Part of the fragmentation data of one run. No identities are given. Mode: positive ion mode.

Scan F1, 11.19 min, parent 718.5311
picco 297.2254: 3
picco 577.4989: 11
picco 577.5125: 19
picco 577.5193: 22
picco 577.5261: 22
picco 577.5329: 11
picco 718.5265: 85
picco 718.5341: 80
picco 718.5416: 100

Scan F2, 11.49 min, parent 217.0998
picco 83.0907: 9
picco 98.9744: 28
picco 129.1249: 18
picco 133.1063: 9
picco 147.1219: 9
picco 155.0738: 9
picco 157.9691: 9
picco 158.0064: 37
picco 158.0100: 91
picco 158.0153: 100
picco 158.0189: 54

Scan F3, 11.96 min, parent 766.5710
picco 120.9656: 4
picco 707.5179: 12
picco 766.5656: 100
picco 766.5773: 83

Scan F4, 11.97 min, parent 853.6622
picco 795.5714: 31
picco 795.5834: 47
picco 795.5914: 62
picco 795.6073: 84
picco 795.6193: 88
picco 795.6273: 47
picco 853.6502: 90
picco 853.6584: 96
picco 853.6708: 100

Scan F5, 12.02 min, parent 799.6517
picco 799.3784: 10
picco 799.5022: 29
picco 799.5182: 33
picco 799.5302: 63
picco 799.5422: 71
picco 799.5582: 53
picco 799.5661: 29
picco 799.5781: 29
picco 799.6061: 15
picco 799.6180: 34
picco 799.6340: 70
picco 799.6420: 73
picco 799.6500: 100
picco 799.6620: 100
picco 799.6740: 49
picco 799.6860: 34
picco 799.7100: 14

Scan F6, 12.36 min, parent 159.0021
picco 54.9872: 5
picco 98.9700: 37
picco 98.9742: 100
picco 98.9784: 58
picco 98.9826: 37
picco 159.0006: 16

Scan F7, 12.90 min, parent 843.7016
picco 785.4175: 11
picco 785.6155: 47
picco 785.6313: 94
picco 785.6432: 79
picco 785.6551: 89
picco 785.6630: 100
picco 785.6788: 37
picco 785.6907: 21
picco 810.6016: 16
picco 843.6931: 95
picco 843.7054: 90

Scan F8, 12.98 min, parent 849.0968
picco 790.6025: 73
picco 790.6263: 100
picco 791.6277: 40
picco 791.6357: 46
picco 849.0914: 60

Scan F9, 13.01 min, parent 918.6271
picco 833.6372: 15
picco 858.5997: 15
picco 888.1865: 10
picco 918.6300: 100

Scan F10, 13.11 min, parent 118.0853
picco 58.0711: 14
picco 59.0724: 9
picco 72.0789: 9
picco 76.0437: 9
picco 76.0745: 9
picco 86.0938: 23
picco 86.0978: 31
picco 100.1150: 14
picco 101.1184: 18
picco 118.0819: 50
picco 118.0850: 100

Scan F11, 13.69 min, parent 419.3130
picco 59.0635: 3
picco 59.0700: 3
picco 71.0889: 6
picco 149.0216: 6
picco 419.3107: 100

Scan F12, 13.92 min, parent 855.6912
picco 855.5467: 11
picco 855.5674: 11
picco 855.5963: 22
picco 855.6169: 15
picco 855.6294: 23
picco 855.6376: 27
picco 855.6459: 42
picco 855.6624: 46
picco 855.6790: 100
picco 855.6913: 81
picco 855.6996: 96
picco 855.7079: 73
picco 855.7492: 19
picco 855.9352: 4

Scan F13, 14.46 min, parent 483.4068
picco 431.3163: 30
picco 474.8577: 30
picco 483.3996: 94
picco 483.4058: 100

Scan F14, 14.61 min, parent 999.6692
picco 837.6478: 32
picco 837.6600: 49
picco 837.6805: 32
picco 837.6927: 27
picco 939.6202: 11
picco 999.6633: 88
picco 999.6767: 100

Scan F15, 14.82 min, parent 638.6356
picco 620.5947: 25
picco 620.6088: 40
picco 620.6158: 51
picco 620.6229: 36
picco 620.6299: 43
picco 620.6369: 47
picco 620.6475: 22
picco 638.6360: 100

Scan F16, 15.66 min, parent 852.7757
picco 570.5419: 13
picco 829.7722: 26
picco 829.7885: 18
picco 852.7739: 100

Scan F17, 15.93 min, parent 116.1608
picco 72.0836: 4
picco 74.0984: 100

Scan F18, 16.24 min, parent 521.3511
picco 59.0678: 10
picco 463.2816: 37
picco 463.2877: 84
picco 463.2937: 90
picco 463.3029: 100
picco 463.3120: 37
picco 521.3436: 31
picco 521.3564: 26

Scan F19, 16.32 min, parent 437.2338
picco 59.0656: 15
picco 88.1164: 11
picco 181.0228: 11
picco 377.1251: 22
picco 377.1388: 18
picco 377.1992: 15
picco 437.2293: 85
picco 437.2352: 100

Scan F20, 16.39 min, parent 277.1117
picco 59.0600: 5
picco 133.9861: 10
picco 218.9925: 16
picco 218.9967: 16
picco 277.1093: 100

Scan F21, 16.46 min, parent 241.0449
picco 122.9752: 15
picco 139.9937: 42
picco 163.9939: 33
picco 181.0167: 54
picco 181.0205: 74
picco 181.0243: 92
picco 181.9761: 21
picco 182.9895: 27
picco 182.9953: 24
picco 241.0470: 100

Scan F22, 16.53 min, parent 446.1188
picco 59.0633: 65
picco 342.0182: 100
picco 429.3780: 65
picco 430.0839: 100
picco 446.1147: 65
picco 446.1237: 100

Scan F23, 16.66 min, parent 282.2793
picco 150.0270: 10
picco 151.0238: 10
picco 265.2484: 15
picco 265.2576: 20
picco 282.2791: 100

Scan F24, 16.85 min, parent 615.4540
picco 615.1401: 19
picco 615.3013: 23
picco 615.3609: 19
picco 615.3784: 27
picco 615.4415: 100
picco 615.4520: 59
picco 615.4590: 87
picco 615.4730: 64
picco 615.4800: 59
picco 615.4906: 41
picco 615.5011: 45
picco 615.5081: 32
picco 615.5327: 23
picco 615.5466: 23
picco 615.5852: 19
picco 615.9288: 13

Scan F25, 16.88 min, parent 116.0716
picco 72.0833: 6
picco 74.0992: 100

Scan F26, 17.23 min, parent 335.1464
picco 59.0687: 11
picco 175.0497: 11
picco 201.0791: 11
picco 217.0788: 11
picco 274.9371: 11
picco 289.1372: 11
picco 317.1363: 11
picco 318.1486: 11
picco 335.1488: 100

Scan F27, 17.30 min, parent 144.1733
picco 56.0633: 6
picco 59.0624: 12
picco 60.0426: 12
picco 60.0525: 19
picco 102.0866: 19
picco 102.0909: 37
picco 102.1280: 12
picco 144.1720: 75
picco 144.1754: 100

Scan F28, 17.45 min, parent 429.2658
picco 59.0657: 55
picco 59.0711: 22
picco 429.2611: 100
picco 429.2670: 66

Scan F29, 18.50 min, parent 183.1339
picco 105.0342: 22
picco 124.0228: 16
picco 141.1045: 16
picco 142.0257: 22
picco 142.0308: 54
picco 142.0341: 100
picco 142.0392: 32
picco 183.1350: 27

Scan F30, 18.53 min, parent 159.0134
picco 54.9884: 10
picco 98.9758: 100
picco 98.9786: 40
picco 98.9828: 20
picco 99.0053: 5
picco 99.0137: 5
picco 99.0911: 5

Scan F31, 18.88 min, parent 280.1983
picco 149.0200: 100
picco 149.0320: 21
picco 150.0272: 90
picco 205.0826: 21
picco 206.0874: 79
picco 206.0915: 42
picco 280.1993: 21

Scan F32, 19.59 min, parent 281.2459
picco 149.0198: 59
picco 149.0250: 49
picco 150.0236: 66
picco 150.0270: 66
picco 151.0255: 100
picco 206.0852: 34
picco 207.0904: 66
picco 236.9383: 41
picco 239.1465: 41
picco 281.2430: 59

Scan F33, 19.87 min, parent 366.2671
picco 88.1096: 86
picco 88.1162: 100
picco 279.0956: 13
picco 280.9302: 13
picco 324.1936: 13
picco 349.2525: 13
picco 349.2947: 13
picco 366.2693: 86

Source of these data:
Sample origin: Homo sapiens
Study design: Plasma lipidomics of women with cervical intraepithelial neoplasia grades 1 and 2/3, cervical cancer, and healthy controls. The study asks how plasma lipids change along progression from normal to precancer to cancer.
Preparation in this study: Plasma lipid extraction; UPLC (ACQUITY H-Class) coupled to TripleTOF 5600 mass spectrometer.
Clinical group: cervical cancer
Material: plasma
Project: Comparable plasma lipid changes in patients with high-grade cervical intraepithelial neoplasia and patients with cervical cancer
